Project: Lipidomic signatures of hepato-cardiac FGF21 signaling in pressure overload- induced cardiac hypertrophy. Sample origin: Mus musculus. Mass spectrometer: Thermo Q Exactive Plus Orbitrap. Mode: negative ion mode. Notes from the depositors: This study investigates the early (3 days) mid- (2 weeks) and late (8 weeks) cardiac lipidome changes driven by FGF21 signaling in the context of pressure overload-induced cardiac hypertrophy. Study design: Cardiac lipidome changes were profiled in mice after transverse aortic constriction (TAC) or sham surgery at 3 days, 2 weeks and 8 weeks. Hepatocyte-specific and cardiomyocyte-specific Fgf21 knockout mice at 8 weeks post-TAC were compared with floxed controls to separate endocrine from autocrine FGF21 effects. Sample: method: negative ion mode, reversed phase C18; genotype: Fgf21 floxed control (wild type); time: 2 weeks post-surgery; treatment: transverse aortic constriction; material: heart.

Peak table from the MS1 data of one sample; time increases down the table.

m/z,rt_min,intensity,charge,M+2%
1430.0229,7.91,1.1e5,1,-
888.4502,7.91,9.5e4,-,-
812.4389,7.91,8.3e4,-,-
477.0381,7.91,7.7e4,-,-
475.0221,7.91,6.3e4,-,-
159.9775,7.93,1.7e5,-,-
565.0121,7.93,7.0e4,-,-
477.0184,7.93,6.4e4,-,-
568.4952,7.94,1.5e5,-,-
844.5353,7.94,7.9e4,-,-
639.0662,7.95,6.5e4,-,-
160.9726,7.96,1.9e5,-,-
899.5665,7.96,1.1e5,-,-
473.0268,7.96,9.4e4,-,-
541.0135,7.96,6.9e4,-,-
425.0258,7.96,6.4e4,-,-
563.0155,7.96,6.4e4,-,-
657.0200,7.96,6.3e4,-,-
731.4887,7.97,1.8e5,1,-
761.5335,7.97,1.2e5,-,-
876.4701,7.97,1.1e5,-,-
1498.0454,7.97,7.6e4,-,-
623.0542,7.97,7.2e4,-,-
609.0387,7.97,6.9e4,-,-
186.7559,7.97,6.7e4,-,-
633.0202,7.97,6.5e4,-,-
894.4444,7.99,3.1e5,-,-
747.1801,7.99,1.5e5,1,-
792.5680,7.99,1.1e5,-,-
828.4252,7.99,7.8e4,-,-
623.0178,7.99,6.5e4,-,-
165.0185,7.99,6.3e4,-,-
745.8407,8.00,1.4e5,1,-
577.0319,8.00,1.0e5,-,-
889.4051,8.00,9.4e4,-,-
587.0355,8.00,7.7e4,-,-
601.0526,8.00,6.9e4,-,-
745.8474,8.02,1.4e5,1,-
760.5293,8.02,1.1e5,-,-
814.5007,8.03,2.1e5,1,-
890.4046,8.03,1.4e5,1,90
543.0290,8.03,6.4e4,-,-
776.5433,8.04,2.1e5,-,-
673.0324,8.04,8.4e4,-,-
429.0001,8.04,7.7e4,-,-
220.8866,8.05,1.5e5,-,-
839.5904,8.05,1.1e5,-,-
285.0004,8.05,7.9e4,-,-
905.6113,8.05,7.5e4,-,-
600.5213,8.05,7.2e4,-,-
583.0397,8.05,6.8e4,-,-
331.0027,8.05,6.6e4,-,-
595.0599,8.05,6.4e4,-,-
799.5493,8.06,1.4e5,-,-
865.4124,8.06,1.1e5,-,-
637.0326,8.06,7.1e4,-,-
814.5399,8.06,6.9e4,-,-
311.1691,8.07,1.4e5,-,-
481.0130,8.07,9.0e4,-,-
1488.0433,8.09,2.5e5,1,45
189.0071,8.09,8.0e4,-,-
381.0199,8.09,8.0e4,-,-
565.0487,8.09,7.2e4,-,-
245.0039,8.10,8.6e4,-,-
429.0367,8.10,6.4e4,-,-
557.0252,8.12,6.6e4,-,-
848.5806,8.13,3.3e5,-,-
925.4533,8.13,1.6e5,1,-
525.0183,8.13,9.5e4,-,-
744.5365,8.13,8.3e4,-,-
308.9987,8.13,6.9e4,-,-
451.0393,8.13,6.8e4,-,-
319.0024,8.13,6.5e4,-,-
856.5986,8.14,1.4e5,-,-
890.4585,8.14,7.4e4,-,-
367.0041,8.14,6.6e4,-,-
187.9408,8.16,1.0e5,-,-
879.4558,8.16,9.3e4,-,-
505.0120,8.16,8.1e4,-,-
423.0082,8.16,6.5e4,-,-
849.5848,8.17,1.5e5,-,-
808.5506,8.17,1.3e5,1,-
349.0134,8.17,9.8e4,-,-
513.0189,8.17,9.4e4,-,-
838.4547,8.17,8.2e4,-,-
403.0215,8.17,7.1e4,-,-
325.1847,8.18,1.4e5,-,-
591.0477,8.18,1.0e5,-,-
595.0227,8.18,6.9e4,-,-
473.0050,8.18,6.8e4,-,-
601.0516,8.18,6.8e4,-,-
671.0353,8.18,6.5e4,-,-
603.0478,8.18,6.4e4,-,-
1482.0543,8.19,1.1e5,1,-
445.0318,8.19,9.0e4,-,-
781.5026,8.19,8.7e4,-,-
888.4533,8.19,8.6e4,-,-
299.0161,8.19,7.1e4,-,-
545.0256,8.19,6.6e4,-,-
477.0381,8.19,6.5e4,-,-
